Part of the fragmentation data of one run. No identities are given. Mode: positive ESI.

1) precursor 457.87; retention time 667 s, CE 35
pk 159.07 76
pk 191.19 4
pk 311.08 16
pk 321.17 6
pk 322.11 7
pk 332.11 4
pk 336.99 6
pk 338.66 6
pk 343.82 50
pk 344.74 3
pk 357.95 3
pk 361.82 10
pk 363.43 18
pk 364.08 45
pk 369.94 4
pk 373.04 10
pk 383.00 5
pk 386.10 5
pk 387.53 9
pk 390.87 3
pk 394.18 3
pk 412.61 3
pk 413.48 4
pk 414.58 10
pk 415.78 6
pk 416.95 12
pk 421.39 15
pk 429.17 3
pk 430.32 4
pk 431.11 5
pk 438.93 47
pk 439.91 100
pk 440.81 23
pk 443.13 11
pk 452.31 4
pk 457.89 12

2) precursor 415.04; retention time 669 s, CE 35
pk 300.80 6
pk 320.94 8
pk 326.98 100
pk 344.53 7
pk 370.90 3
pk 395.09 3
pk 396.27 3
pk 396.93 18
pk 397.90 11
pk 399.11 6
pk 414.79 3

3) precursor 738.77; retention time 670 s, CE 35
pk 329.00 6
pk 352.93 8
pk 368.92 3
pk 377.16 3
pk 415.86 4
pk 455.16 11
pk 467.93 4
pk 487.90 4
pk 539.14 7
pk 579.78 3
pk 601.83 41
pk 602.93 20
pk 606.58 22
pk 621.97 8
pk 622.92 13
pk 623.89 70
pk 624.94 100
pk 642.76 15
pk 644.06 14
pk 644.80 28
pk 658.05 7
pk 662.12 4
pk 663.82 5
pk 675.85 5
pk 688.97 4
pk 692.89 9
pk 708.43 4
pk 709.10 4
pk 710.20 8
pk 711.17 4
pk 717.81 5
pk 719.97 49
pk 720.93 50
pk 721.71 8
pk 723.72 6
pk 738.95 10

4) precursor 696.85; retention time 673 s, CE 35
pk 560.95 100
pk 563.97 2
pk 582.70 6
pk 600.57 2
pk 602.82 3
pk 677.95 3
pk 678.89 7

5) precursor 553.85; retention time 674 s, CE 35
pk 159.14 29
pk 254.90 3
pk 296.86 2
pk 361.09 3
pk 368.11 3
pk 370.96 3
pk 387.08 2
pk 390.26 4
pk 400.36 4
pk 417.06 10
pk 418.28 4
pk 422.03 3
pk 438.91 61
pk 439.83 46
pk 457.50 7
pk 458.91 17
pk 459.88 9
pk 463.50 7
pk 466.90 12
pk 468.25 11
pk 469.30 4
pk 472.90 3
pk 477.86 7
pk 494.80 3
pk 505.91 7
pk 509.76 3
pk 510.57 4
pk 517.12 4
pk 517.89 11
pk 525.82 5
pk 533.16 13
pk 534.71 27
pk 535.74 100
pk 536.53 8
pk 550.71 3
pk 554.24 18

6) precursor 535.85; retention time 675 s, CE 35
pk 399.33 3
pk 421.90 100
pk 439.70 36
pk 441.81 5
pk 516.99 5
pk 517.91 17
pk 518.92 13
pk 519.66 4
pk 520.32 4

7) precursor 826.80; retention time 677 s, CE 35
pk 465.14 4
pk 544.99 2
pk 554.13 2
pk 558.91 2
pk 560.78 4
pk 633.84 3
pk 665.83 3
pk 689.56 17
pk 690.83 100
pk 697.57 2
pk 707.21 5
pk 707.98 5
pk 711.89 15
pk 712.88 19
pk 730.33 3
pk 732.67 10
pk 780.80 6
pk 782.51 4
pk 790.37 5
pk 807.93 10
pk 808.89 27
pk 809.73 3

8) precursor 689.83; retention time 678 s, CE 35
pk 366.09 6
pk 466.93 4
pk 475.90 4
pk 481.00 4
pk 486.84 3
pk 490.22 4
pk 512.56 4
pk 515.22 5
pk 536.68 8
pk 544.10 6
pk 554.03 15
pk 555.17 42
pk 559.16 7
pk 568.94 4
pk 571.42 4
pk 573.01 4
pk 576.25 48
pk 577.05 51
pk 584.00 6
pk 592.53 5
pk 593.84 10
pk 596.65 53
pk 597.40 4
pk 605.08 12
pk 614.40 7
pk 615.15 4
pk 619.66 12
pk 626.66 6
pk 627.75 4
pk 645.89 6
pk 646.67 11
pk 654.66 8
pk 661.39 3
pk 664.20 5
pk 672.56 100
pk 673.58 23

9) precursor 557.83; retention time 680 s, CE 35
pk 159.02 8
pk 161.80 2
pk 345.18 2
pk 374.30 3
pk 420.83 19
pk 421.83 58
pk 425.73 5
pk 437.88 4
pk 439.82 24
pk 442.77 9
pk 443.85 64
pk 444.89 3
pk 458.98 4
pk 461.30 5
pk 462.35 4
pk 463.59 29
pk 471.12 5
pk 472.88 3
pk 481.25 2
pk 483.00 4
pk 484.62 3
pk 496.67 5
pk 499.38 3
pk 504.05 2
pk 520.57 4
pk 521.90 7
pk 525.88 3
pk 531.11 3
pk 533.37 3
pk 537.00 13
pk 538.86 38
pk 539.88 100
pk 540.93 22
pk 557.80 6

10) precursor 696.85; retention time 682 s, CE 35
pk 560.91 100
pk 582.18 6
pk 582.89 7
pk 602.84 4
pk 678.80 8
pk 696.70 2

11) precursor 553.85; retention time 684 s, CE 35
pk 158.98 7
pk 353.90 5
pk 354.78 4
pk 394.49 4
pk 400.69 4
pk 413.73 4
pk 418.17 7
pk 419.10 22
pk 420.03 6
pk 423.48 5
pk 438.98 7
pk 439.98 22
pk 440.88 33
pk 453.09 6
pk 458.96 10
pk 460.34 20
pk 461.02 21
pk 467.00 3
pk 468.29 12
pk 477.79 7
pk 478.51 6
pk 481.74 5
pk 483.16 7
pk 492.80 6
pk 506.19 5
pk 508.11 5
pk 509.85 8
pk 511.09 7
pk 522.42 7
pk 526.14 5
pk 530.86 4
pk 534.10 19
pk 534.79 8
pk 536.61 100
pk 537.94 19
pk 540.20 4

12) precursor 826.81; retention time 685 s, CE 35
pk 689.57 16
pk 690.77 100
pk 691.53 4
pk 694.25 4
pk 707.85 6
pk 708.61 3
pk 711.61 15
pk 712.84 20
pk 730.02 6
pk 732.25 6
pk 732.94 9
pk 741.24 4
pk 808.14 7
pk 808.83 3
pk 809.82 5

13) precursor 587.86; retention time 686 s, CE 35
pk 296.06 2
pk 297.05 4
pk 315.02 2
pk 376.30 2
pk 390.01 4
pk 452.41 7
pk 453.06 37
pk 456.92 4
pk 458.94 2
pk 474.02 11
pk 475.08 33
pk 482.94 2
pk 491.30 3
pk 492.66 9
pk 493.99 10
pk 495.03 48
pk 501.26 2
pk 509.46 2
pk 512.28 4
pk 524.71 4
pk 526.00 9
pk 531.00 5
pk 539.45 3
pk 545.17 9
pk 547.85 6
pk 552.96 3
pk 555.09 2
pk 559.23 2
pk 565.80 6
pk 568.12 4
pk 570.23 80
pk 570.89 100
pk 571.81 26

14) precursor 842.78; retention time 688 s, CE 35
pk 448.40 5
pk 457.02 3
pk 520.89 5
pk 548.74 3
pk 560.88 100
pk 569.71 10
pk 576.79 9
pk 597.01 5
pk 601.22 3
pk 607.17 5
pk 614.53 7
pk 618.65 5
pk 662.68 3
pk 705.10 4
pk 706.09 19
pk 707.03 54
pk 727.87 52
pk 728.81 29
pk 729.57 7
pk 746.34 9
pk 749.01 10
pk 761.81 3
pk 779.22 3
pk 779.93 10
pk 784.74 6
pk 795.60 4
pk 796.79 20
pk 798.17 7
pk 798.80 3
pk 807.32 7
pk 809.66 4
pk 810.28 8
pk 822.18 7
pk 823.92 11
pk 824.88 54
pk 842.60 3

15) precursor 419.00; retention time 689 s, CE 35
pk 305.07 6
pk 324.80 29
pk 328.25 3
pk 329.01 5
pk 330.10 5
pk 346.66 5
pk 378.04 3
pk 399.79 3
pk 401.04 100
pk 401.97 9
pk 403.03 23
pk 419.23 2

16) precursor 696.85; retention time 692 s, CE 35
pk 560.83 100
pk 582.98 7
pk 603.07 3
pk 678.28 4
pk 678.96 5

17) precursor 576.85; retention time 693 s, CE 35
pk 304.61 4
pk 311.10 16
pk 363.27 5
pk 370.87 5
pk 387.75 4
pk 419.15 5
pk 420.90 4
pk 424.26 7
pk 425.20 9
pk 439.92 12
pk 441.02 59
pk 444.45 6
pk 447.41 6
pk 457.80 19
pk 462.03 24
pk 463.04 41
pk 467.01 8
pk 474.73 5
pk 480.35 4
pk 481.70 9
pk 483.00 52
pk 487.91 10
pk 488.91 7
pk 491.81 5
pk 499.91 5
pk 504.89 8
pk 509.99 4
pk 518.15 7
pk 530.94 7
pk 533.04 17
pk 535.81 4
pk 557.32 14
pk 558.20 100
pk 558.85 88
pk 559.86 21
pk 576.94 29

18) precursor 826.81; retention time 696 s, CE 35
pk 533.34 2
pk 545.02 3
pk 560.80 10
pk 579.00 2
pk 605.35 2
pk 674.64 3
pk 684.59 2
pk 689.82 28
pk 690.86 100
pk 708.02 13
pk 708.95 6
pk 709.80 2
pk 711.65 12
pk 712.69 19
pk 715.89 2
pk 732.18 6
pk 732.93 18
pk 808.25 13
pk 808.99 4
pk 826.82 4

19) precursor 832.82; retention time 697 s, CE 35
pk 431.06 3
pk 560.97 9
pk 696.18 20
pk 696.79 100
pk 717.82 5
pk 718.84 14
pk 738.81 7
pk 814.03 6
pk 814.96 7
pk 815.85 2

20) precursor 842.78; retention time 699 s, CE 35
pk 432.17 2
pk 477.85 5
pk 485.79 3
pk 501.95 3
pk 560.74 100
pk 569.86 3
pk 570.87 4
pk 613.03 5
pk 654.77 4
pk 663.86 9
pk 664.66 3
pk 682.88 9
pk 705.80 50
pk 706.84 52
pk 727.77 38
pk 728.67 43
pk 729.28 4
pk 739.00 3
pk 746.11 8
pk 747.50 10
pk 748.63 9
pk 753.84 6
pk 754.68 3
pk 756.41 3
pk 757.86 9
pk 778.81 8
pk 779.91 4
pk 781.20 6
pk 789.61 5
pk 797.91 10
pk 798.96 4
pk 819.68 11
pk 821.81 3
pk 823.64 28
pk 824.91 55
pk 842.71 9

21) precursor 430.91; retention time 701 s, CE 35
pk 158.93 100
pk 294.94 17
pk 316.30 4
pk 317.09 6
pk 336.95 20
pk 341.18 5
pk 342.06 12
pk 343.10 5
pk 412.11 3
pk 412.95 13
pk 430.83 2

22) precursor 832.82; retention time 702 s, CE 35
pk 424.98 8
pk 430.99 6
pk 560.28 3
pk 560.93 14
pk 696.27 33
pk 696.89 100
pk 718.08 4
pk 718.95 10
pk 738.31 2
pk 738.94 13
pk 813.61 2
pk 814.35 4
pk 814.95 4

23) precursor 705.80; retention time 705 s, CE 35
pk 420.81 2
pk 498.99 3
pk 566.16 2
pk 569.92 16
pk 570.87 44
pk 575.97 2
pk 591.82 12
pk 592.87 100
pk 593.76 2
pk 607.84 2
pk 610.51 5
pk 612.85 52
pk 621.07 6
pk 621.94 4
pk 629.86 5
pk 630.90 4
pk 637.01 3
pk 642.97 5
pk 647.03 3
pk 659.84 3
pk 660.77 2
pk 663.11 2
pk 671.05 7
pk 673.08 2
pk 678.42 3
pk 687.04 6
pk 688.26 28
pk 688.96 30
pk 705.56 2

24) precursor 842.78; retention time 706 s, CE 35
pk 424.94 2
pk 461.03 3
pk 560.37 25
pk 561.02 100
pk 571.31 5
pk 573.93 4
pk 576.82 3
pk 705.71 36
pk 706.85 67
pk 708.92 5
pk 716.79 6
pk 723.65 4
pk 725.06 4
pk 725.97 4
pk 727.65 48
pk 728.58 71
pk 729.23 13
pk 740.27 3
pk 745.27 5
pk 746.17 12
pk 747.00 5
pk 748.15 4
pk 748.91 10
pk 760.62 3
pk 766.48 5
pk 777.89 2
pk 778.93 4
pk 779.91 7
pk 788.62 4
pk 796.75 5
pk 799.28 5
pk 804.72 7
pk 805.88 3
pk 823.83 41
pk 824.79 33
pk 825.75 3

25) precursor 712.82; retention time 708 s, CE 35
pk 430.91 5
pk 575.30 4
pk 576.13 20
pk 576.88 100
pk 597.84 7
pk 598.91 28
pk 616.37 6
pk 617.12 2
pk 618.06 5
pk 618.92 6
pk 627.92 2
pk 636.13 3
pk 693.92 11
pk 694.91 33
pk 695.84 3
pk 713.04 3

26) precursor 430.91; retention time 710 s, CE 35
pk 158.93 100
pk 294.81 21
pk 316.99 7
pk 334.52 2
pk 336.29 3
pk 336.95 20
pk 341.07 3
pk 342.08 10
pk 343.18 6
pk 412.00 5
pk 412.92 11
pk 430.95 2

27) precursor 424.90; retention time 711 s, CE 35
pk 158.91 100
pk 330.43 5
pk 331.09 12
pk 405.83 4
pk 406.86 19
pk 407.97 2

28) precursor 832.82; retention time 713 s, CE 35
pk 424.88 4
pk 560.96 12
pk 696.71 100
pk 718.03 3
pk 718.73 8
pk 738.85 12
pk 814.13 6
pk 814.83 3

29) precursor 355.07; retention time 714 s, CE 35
pk 260.93 3
pk 267.10 100
pk 284.92 9
pk 336.86 12
pk 339.18 3

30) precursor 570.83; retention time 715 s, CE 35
pk 436.25 15
pk 437.07 36
pk 458.43 15
pk 459.08 28
pk 477.60 3
pk 478.88 19
pk 479.84 4
pk 486.60 2
pk 496.80 3
pk 500.20 3
pk 510.13 2
pk 526.92 2
pk 528.04 4
pk 529.11 4
pk 531.64 2
pk 536.50 3
pk 552.79 8
pk 554.70 100
pk 555.86 13

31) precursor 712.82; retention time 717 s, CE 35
pk 431.00 9
pk 439.63 3
pk 489.92 2
pk 569.20 2
pk 576.31 63
pk 576.93 100
pk 593.93 2
pk 598.06 23
pk 598.93 30
pk 615.75 4
pk 616.66 6
pk 617.65 6
pk 618.87 26
pk 635.84 3
pk 636.82 2
pk 667.24 3
pk 668.78 2
pk 676.80 6
pk 693.92 10
pk 694.82 22
pk 695.82 3
pk 712.56 7

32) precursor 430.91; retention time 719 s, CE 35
pk 158.95 100
pk 294.93 15
pk 317.02 6
pk 336.78 20
pk 341.12 4
pk 342.09 8
pk 342.99 4
pk 412.28 5
pk 413.05 12

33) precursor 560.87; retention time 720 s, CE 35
pk 158.98 24
pk 352.76 7
pk 399.03 3
pk 423.89 18
pk 424.96 100
pk 428.80 4
pk 441.85 3
pk 446.17 15
pk 446.93 24
pk 464.80 5
pk 466.81 94
pk 475.99 6
pk 481.16 3
pk 483.83 10
pk 484.96 13
pk 487.98 5
pk 489.17 3
pk 500.95 3
pk 513.35 3
pk 515.99 2
pk 525.15 5
pk 536.61 3
pk 537.42 3
pk 540.16 5
pk 540.93 7
pk 541.83 52
pk 542.75 98
pk 543.47 6
pk 561.14 14

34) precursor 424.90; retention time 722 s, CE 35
pk 158.90 100
pk 330.85 18
pk 380.15 3
pk 405.84 5
pk 406.87 20

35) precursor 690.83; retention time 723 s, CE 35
pk 425.03 2
pk 503.09 3
pk 554.22 9
pk 554.89 38
pk 558.12 3
pk 560.87 2
pk 572.23 2
pk 576.00 18
pk 576.81 22
pk 584.95 2
pk 596.81 100
pk 613.98 3
pk 614.74 10
pk 645.89 3
pk 654.86 4
pk 672.68 49
pk 673.72 5
pk 690.97 4

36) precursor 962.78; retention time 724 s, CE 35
pk 560.90 3
pk 690.79 3
pk 826.73 100
pk 848.71 5
pk 868.71 5
pk 944.59 5

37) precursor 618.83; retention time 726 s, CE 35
pk 482.10 32
pk 482.91 100
pk 499.48 3
pk 503.80 11
pk 504.88 13
pk 520.06 4
pk 523.80 18
pk 524.78 32
pk 541.61 5
pk 542.87 6
pk 546.81 2
pk 554.78 2
pk 560.82 6
pk 572.93 2
pk 573.92 3
pk 581.71 3
pk 582.78 6
pk 599.76 61
pk 600.78 55
pk 601.76 3
pk 618.87 11

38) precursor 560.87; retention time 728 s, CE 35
pk 158.91 22
pk 386.34 3
pk 406.54 3
pk 424.12 16
pk 424.93 75
pk 427.08 2
pk 442.08 4
pk 445.96 10
pk 446.93 15
pk 448.78 2
pk 455.75 2
pk 463.41 4
pk 464.96 9
pk 466.04 10
pk 466.83 100
pk 475.17 2
pk 484.33 6
pk 485.01 3
pk 493.18 4
pk 498.08 3
pk 515.00 11
pk 516.03 4
pk 517.12 7
pk 519.84 5
pk 524.78 13
pk 532.59 5
pk 541.69 59
pk 542.88 97
pk 543.85 3
pk 560.80 15

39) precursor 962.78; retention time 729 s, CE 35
pk 561.03 3
pk 826.77 100
pk 848.82 5
pk 868.75 3
pk 944.72 4

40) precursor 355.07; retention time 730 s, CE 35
pk 158.83 2
pk 218.82 2
pk 260.89 4
pk 267.06 100
pk 284.82 11
pk 336.96 12
pk 339.14 4

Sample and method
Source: Homo sapiens
Acquired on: Thermo LTQ XL
Sample: fraction: gel slice 12; material: sweat; method: gel loaded with 175ug_Peptide; treatment: exercise on treadmill; chromatography: Reversed phase; Easy-Spray PepMap 50µm x 150µm, 100Å, 2µm
Dataset: The in-gel proteomic characterization of exercise-induced sweat - (part III)
